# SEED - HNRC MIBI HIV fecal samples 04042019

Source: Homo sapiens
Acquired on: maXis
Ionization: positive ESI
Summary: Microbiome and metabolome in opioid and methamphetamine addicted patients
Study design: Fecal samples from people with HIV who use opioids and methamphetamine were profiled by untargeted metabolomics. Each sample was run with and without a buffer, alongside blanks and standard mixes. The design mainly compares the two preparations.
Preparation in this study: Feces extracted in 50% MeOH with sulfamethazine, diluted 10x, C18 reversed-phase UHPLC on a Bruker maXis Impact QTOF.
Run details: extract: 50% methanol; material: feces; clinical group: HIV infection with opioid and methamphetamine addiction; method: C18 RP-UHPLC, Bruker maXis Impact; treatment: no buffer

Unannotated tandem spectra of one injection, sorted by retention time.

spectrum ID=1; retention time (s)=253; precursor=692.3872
m/z  intensità %
86.0946  2
89.0606  2
110.0698  3
130.0625  3
133.0883  3
141.1003  2
159.0902  9
160.0941  2
177.1111  2
274.1157  2
300.1908  2
302.1144  3
689.3781  3
692.3884  100
$$$$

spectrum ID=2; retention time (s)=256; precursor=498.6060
m/z  intensità %
89.0592  51
124.0787  29
129.0990  41
133.0841  77
177.1106  35
218.0986  26
496.6034  100
496.9316  68
$$$$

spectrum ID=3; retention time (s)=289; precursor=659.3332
m/z  intensità %
86.0957  22
120.0789  16
130.0628  21
156.0741  48
159.0895  100
225.0947  14
241.1264  12
243.1062  36
274.1184  12
302.1121  13
314.1443  24
427.2212  10
634.3618  14
657.3167  11
$$$$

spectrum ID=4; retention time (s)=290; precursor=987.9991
m/z  intensità %
86.0954  5
110.0677  5
156.0740  32
159.0881  6
225.0952  4
243.1063  22
296.1290  4
314.1463  17
315.1458  5
890.4748  9
921.4327  4
931.4386  4
979.4883  7
987.9976  100
$$$$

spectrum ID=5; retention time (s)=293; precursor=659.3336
m/z  intensità %
86.0959  22
110.0695  12
120.0790  14
130.0623  11
156.0748  55
159.0898  100
160.0917  15
225.0969  11
243.1064  47
314.1402  39
515.2903  12
528.2769  11
634.3632  17
657.3162  17
$$$$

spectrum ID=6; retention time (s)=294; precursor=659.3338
m/z  intensità %
86.0952  23
110.0702  13
120.0781  16
130.0628  20
156.0738  47
159.0896  100
160.0931  12
225.0961  14
241.1285  16
243.1079  37
314.1438  20
427.2253  13
515.2886  14
634.3644  12
$$$$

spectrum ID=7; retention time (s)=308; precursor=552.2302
m/z  intensità %
393.2001  14
395.2268  59
396.2306  21
413.2341  100
414.2381  25
431.2432  18
449.2547  9
493.1931  72
494.1960  32
511.2041  79
512.2057  31
513.2114  14
529.2171  41
530.2130  20
$$$$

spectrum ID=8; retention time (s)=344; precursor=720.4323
m/z  intensità %
131.0665  7
259.2035  13
717.9238  9
720.4259  100
$$$$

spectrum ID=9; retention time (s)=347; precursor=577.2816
m/z  intensità %
142.9371  22
311.1254  100
312.1286  15
313.1220  5
$$$$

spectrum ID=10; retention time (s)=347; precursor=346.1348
m/z  intensità %
136.9201  100
154.9305  57
156.9293  3
172.9408  24
190.9510  6
225.1494  5
243.1594  5
261.1729  5
305.1071  12
323.1196  5
341.1287  5
$$$$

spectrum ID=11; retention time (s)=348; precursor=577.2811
m/z  intensità %
142.9372  21
311.1252  100
312.1290  14
313.1225  6
329.1343  4
$$$$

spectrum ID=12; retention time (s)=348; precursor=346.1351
m/z  intensità %
136.9207  100
138.9144  5
154.9309  49
172.9408  24
243.1605  4
261.1695  3
305.1061  6
323.1219  4
341.1290  10
$$$$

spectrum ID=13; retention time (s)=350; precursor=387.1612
m/z  intensità %
136.9200  100
138.9162  10
154.9304  61
156.9298  4
172.9418  23
190.9521  7
225.1512  4
243.1630  4
261.1747  4
305.1076  26
323.1201  19
341.1298  16
342.1330  4
359.1393  5
$$$$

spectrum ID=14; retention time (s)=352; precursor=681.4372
m/z  intensità %
415.2800  100
416.2846  24
417.2863  5
433.2905  13
434.2938  4
$$$$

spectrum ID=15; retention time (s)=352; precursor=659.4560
m/z  intensità %
149.1301  5
195.1364  5
201.1591  4
215.1765  7
229.1939  4
247.1685  5
257.2292  4
311.1250  11
312.1304  4
321.2580  5
339.2664  4
357.2780  100
358.2800  28
359.2835  5
$$$$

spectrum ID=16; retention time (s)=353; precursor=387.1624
m/z  intensità %
136.9197  100
154.9305  62
172.9409  30
190.9527  16
192.8759  4
210.8906  5
243.1629  3
272.8321  5
290.8459  3
305.1078  25
323.1183  17
341.1307  18
342.1326  3
359.1385  4
$$$$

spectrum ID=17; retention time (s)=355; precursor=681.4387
m/z  intensità %
293.2185  14
413.2668  7
415.2815  100
416.2847  28
417.2845  4
433.2893  10
$$$$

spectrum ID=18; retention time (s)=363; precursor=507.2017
m/z  intensità %
142.9352  8
161.1309  8
165.0919  9
427.2552  8
507.1993  100
$$$$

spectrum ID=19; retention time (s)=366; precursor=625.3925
m/z  intensità %
475.9920  3
477.9906  4
540.0059  11
558.0177  4
622.0284  100
623.0312  24
625.3920  51
$$$$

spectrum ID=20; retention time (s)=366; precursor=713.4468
m/z  intensità %
713.4457  100
$$$$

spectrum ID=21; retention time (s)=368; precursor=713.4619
m/z  intensità %
713.4623  100
$$$$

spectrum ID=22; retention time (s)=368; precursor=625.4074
m/z  intensità %
393.9789  3
477.9996  5
540.0187  11
558.0291  3
622.0432  93
623.0468  23
625.4072  100
$$$$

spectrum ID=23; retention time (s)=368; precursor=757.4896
m/z  intensità %
757.4899  100
$$$$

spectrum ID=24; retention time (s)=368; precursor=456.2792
m/z  intensità %
89.0612  4
133.0875  4
147.0826  5
191.1087  1
261.1355  2
305.1641  3
349.1889  2
393.2159  3
421.2311  3
437.2456  2
451.2397  2
453.2699  5
453.7719  4
456.2790  100
$$$$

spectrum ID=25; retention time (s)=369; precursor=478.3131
m/z  intensità %
89.0641  7
133.0928  8
147.0877  6
177.1222  3
191.1166  3
349.2053  2
377.2164  2
393.2336  2
421.2464  3
437.2623  3
465.2744  3
475.3033  5
475.8050  5
478.3117  100
$$$$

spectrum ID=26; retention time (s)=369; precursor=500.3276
m/z  intensità %
89.0643  5
133.0933  6
147.0882  3
177.1221  3
191.1169  2
349.2047  1
393.2336  1
437.2618  2
481.2923  2
495.2881  1
497.3177  3
497.8195  3
498.3218  1
500.3264  100
$$$$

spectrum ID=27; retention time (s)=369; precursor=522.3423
m/z  intensità %
89.0640  4
133.0928  6
144.0849  1
147.0877  3
177.1217  2
191.1173  1
349.2052  1
393.2327  1
437.2633  2
481.2931  2
519.3329  3
519.8347  2
520.3371  1
522.3412  100
$$$$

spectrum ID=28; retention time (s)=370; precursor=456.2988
m/z  intensità %
89.0644  14
133.0928  13
147.0888  14
173.1060  4
177.1222  5
191.1175  10
233.0830  5
277.1136  4
377.2187  5
393.2349  4
421.2456  5
453.2876  7
453.7903  7
456.2973  100
$$$$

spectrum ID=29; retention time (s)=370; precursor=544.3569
m/z  intensità %
89.0642  4
102.0727  1
124.0872  1
133.0929  5
147.0882  2
177.1218  2
393.2327  1
437.2627  1
481.2920  2
525.3223  2
541.3470  3
541.8500  2
542.3507  1
544.3561  100
$$$$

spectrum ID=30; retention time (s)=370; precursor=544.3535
m/z  intensità %
89.0635  4
102.0719  1
133.0920  5
144.0837  2
147.0874  2
177.1207  2
393.2310  1
437.2583  1
481.2897  2
525.3159  2
541.3437  2
541.8439  2
542.3434  1
544.3511  100
$$$$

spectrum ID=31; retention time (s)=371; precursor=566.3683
m/z  intensità %
89.0633  3
102.0720  1
124.0859  1
133.0919  5
144.0836  1
147.0873  1
177.1205  2
393.2306  1
481.2858  1
525.3171  1
563.3561  2
563.8589  2
564.3623  1
566.3661  100
$$$$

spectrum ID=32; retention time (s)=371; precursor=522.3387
m/z  intensità %
89.0632  4
133.0919  5
144.0824  1
147.0868  1
177.1214  2
184.0823  3
349.2011  1
393.2317  1
421.2401  1
437.2602  2
481.2877  2
519.3298  2
519.8300  2
522.3370  100
$$$$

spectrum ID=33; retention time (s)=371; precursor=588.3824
m/z  intensità %
89.0633  3
102.0722  1
124.0856  1
133.0913  4
144.0827  1
166.0984  1
177.1202  2
221.1503  1
481.2875  1
525.3174  1
569.3466  1
585.3680  2
585.8743  2
588.3806  100
$$$$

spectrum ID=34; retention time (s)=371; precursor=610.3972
m/z  intensità %
89.0638  3
124.0861  1
133.0925  5
144.0839  1
147.0875  1
166.0977  1
177.1190  2
221.1491  1
481.2866  1
525.3226  1
569.3493  1
607.3848  2
607.8874  1
610.3950  100
$$$$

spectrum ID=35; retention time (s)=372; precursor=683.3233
m/z  intensità %
89.0606  1
133.0882  2
165.0923  1
177.1160  1
210.1233  1
233.1961  3
234.1961  1
277.2212  4
278.2251  1
321.2506  1
491.2954  1
563.3676  2
603.4249  1
683.3240  100
$$$$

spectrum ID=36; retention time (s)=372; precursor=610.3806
m/z  intensità %
89.0609  5
133.0866  5
144.0779  2
147.0831  1
177.1150  2
188.1073  2
316.1951  3
465.2707  1
481.2735  1
525.2925  3
569.3283  2
607.3672  2
610.3784  100
$$$$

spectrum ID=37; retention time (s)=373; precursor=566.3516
m/z  intensità %
89.0606  4
133.0868  4
144.0790  4
177.1106  3
294.1615  3
294.2107  78
295.2153  15
563.3634  3
564.3361  3
566.3507  100
$$$$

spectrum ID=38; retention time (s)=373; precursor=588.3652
m/z  intensità %
316.1931  100
317.1957  21
588.3632  55
$$$$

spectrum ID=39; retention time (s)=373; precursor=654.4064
m/z  intensità %
133.0902  9
177.1143  6
233.1931  7
316.1937  16
380.1401  7
475.7804  6
515.7556  10
516.2608  12
569.3270  5
651.4034  4
654.4077  100
$$$$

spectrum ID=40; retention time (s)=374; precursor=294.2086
m/z  intensità %
81.9968  4
109.1041  4
112.0375  16
146.0114  5
223.1412  4
241.1443  4
242.1549  4
259.1553  5
266.1827  8
276.1968  6
283.1797  4
284.1928  7
285.1969  12
294.2094  100
$$$$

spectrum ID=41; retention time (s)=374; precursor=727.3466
m/z  intensità %
89.0601  1
133.0860  3
147.0810  1
165.0932  2
177.1135  2
233.1937  2
277.2199  4
321.2484  1
607.3950  1
625.4044  1
626.4036  1
627.4094  2
647.4507  1
727.3463  100
$$$$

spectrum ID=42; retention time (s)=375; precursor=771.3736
m/z  intensità %
133.0874  1
177.1136  1
233.1939  1
277.2210  1
669.4296  1
670.4387  1
671.4397  2
771.3740  100
$$$$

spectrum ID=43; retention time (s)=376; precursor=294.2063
m/z  intensità %
112.0371  25
142.9910  7
146.0131  4
223.1357  8
224.1377  4
241.1470  4
242.1510  4
254.2129  4
259.1606  5
266.1841  11
267.1835  9
284.1902  10
285.1917  11
294.2064  100
$$$$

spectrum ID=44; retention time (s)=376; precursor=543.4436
m/z  intensità %
90.0549  100
91.0578  4
95.0855  4
109.1009  4
183.1751  14
272.2240  91
273.2276  16
$$$$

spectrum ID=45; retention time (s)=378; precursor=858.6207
m/z  intensità %
89.0588  12
133.0848  26
147.0824  7
165.0915  11
177.1121  23
233.1904  13
277.2160  26
316.1859  100
317.1868  16
757.4729  19
758.4777  64
759.4858  21
779.5154  10
855.4006  6
$$$$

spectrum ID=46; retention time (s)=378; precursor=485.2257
m/z  intensità %
142.9379  5
233.0652  6
266.1779  5
316.1876  7
345.0573  7
433.1147  7
434.2566  72
434.7562  45
435.2567  13
435.7591  6
463.2610  5
482.2250  6
482.7193  11
485.2252  100
$$$$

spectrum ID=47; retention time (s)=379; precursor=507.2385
m/z  intensità %
345.0594  5
389.0959  5
456.2693  100
456.7714  56
457.2720  14
457.7701  4
464.7481  4
504.2287  14
504.7290  7
507.2394  91
$$$$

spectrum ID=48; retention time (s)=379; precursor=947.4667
m/z  intensità %
89.0607  3
131.0709  2
133.0846  6
177.1123  4
278.2188  2
845.5326  4
846.5294  6
847.5238  4
867.5640  3
947.4667  100
$$$$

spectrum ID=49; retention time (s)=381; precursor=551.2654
m/z  intensità %
147.1166  4
500.2968  72
500.7988  42
501.2997  7
508.2780  8
548.2505  6
548.7618  7
551.2629  100
$$$$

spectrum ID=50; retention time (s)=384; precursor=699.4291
m/z  intensità %
229.0939  1
699.4286  100
$$$$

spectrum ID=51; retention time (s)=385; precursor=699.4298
m/z  intensità %
229.0952  2
696.3980  2
697.4120  2
699.4307  100
$$$$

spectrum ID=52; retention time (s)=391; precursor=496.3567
m/z  intensità %
86.0984  6
104.1088  22
125.0021  8
184.0783  100
185.0820  4
478.3443  4
493.3307  6
496.3554  15
$$$$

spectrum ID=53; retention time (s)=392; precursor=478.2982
m/z  intensità %
121.0672  5
133.0875  5
155.0731  3
165.0968  2
177.1155  3
233.1990  3
265.2643  2
277.2279  3
308.3139  3
339.2985  15
407.2198  4
475.2862  7
476.2856  3
478.2977  100
$$$$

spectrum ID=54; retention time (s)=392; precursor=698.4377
m/z  intensità %
89.0610  2
102.0698  1
121.0686  1
124.0840  1
133.0892  4
144.0808  1
165.0964  1
177.1174  2
233.1962  2
277.2250  3
407.2170  1
695.4326  1
695.9409  1
698.4384  100
$$$$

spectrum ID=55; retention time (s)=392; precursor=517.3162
m/z  intensità %
89.0621  19
121.0665  22
133.0894  36
165.0946  15
177.1135  16
233.1967  33
277.2250  15
363.1917  20
407.2161  25
451.2444  29
459.2630  26
495.2726  18
515.3082  27
517.3183  100
$$$$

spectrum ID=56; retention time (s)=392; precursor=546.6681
m/z  intensità %
544.3403  100
544.8422  70
$$$$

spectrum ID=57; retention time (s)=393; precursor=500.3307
m/z  intensità %
89.0647  5
93.0753  2
102.0730  1
121.0715  10
133.0936  6
147.0888  2
165.1013  3
177.1236  3
233.2047  5
277.2333  2
497.3214  10
497.8229  8
498.3242  3
500.3297  100
$$$$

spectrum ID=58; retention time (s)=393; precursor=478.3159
m/z  intensità %
89.0647  15
102.0732  5
121.0717  38
124.0876  4
133.0937  20
147.0889  9
165.1011  9
177.1230  7
233.2047  14
277.2346  6
475.3067  29
475.8086  22
476.3099  8
478.3148  100
$$$$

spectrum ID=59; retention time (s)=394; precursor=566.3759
m/z  intensità %
89.0646  15
102.0735  6
121.0715  18
124.0878  5
133.0934  19
147.0890  5
165.1012  7
177.1228  6
233.2050  13
277.2344  6
563.3655  9
563.8671  7
564.3664  4
566.3742  100
$$$$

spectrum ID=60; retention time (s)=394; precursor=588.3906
m/z  intensità %
87.0491  10
89.0644  36
102.0732  15
121.0719  46
124.0880  14
133.0930  59
147.0889  12
165.1006  16
177.1237  20
233.2040  31
277.2340  18
585.3791  23
585.8797  15
588.3895  100
$$$$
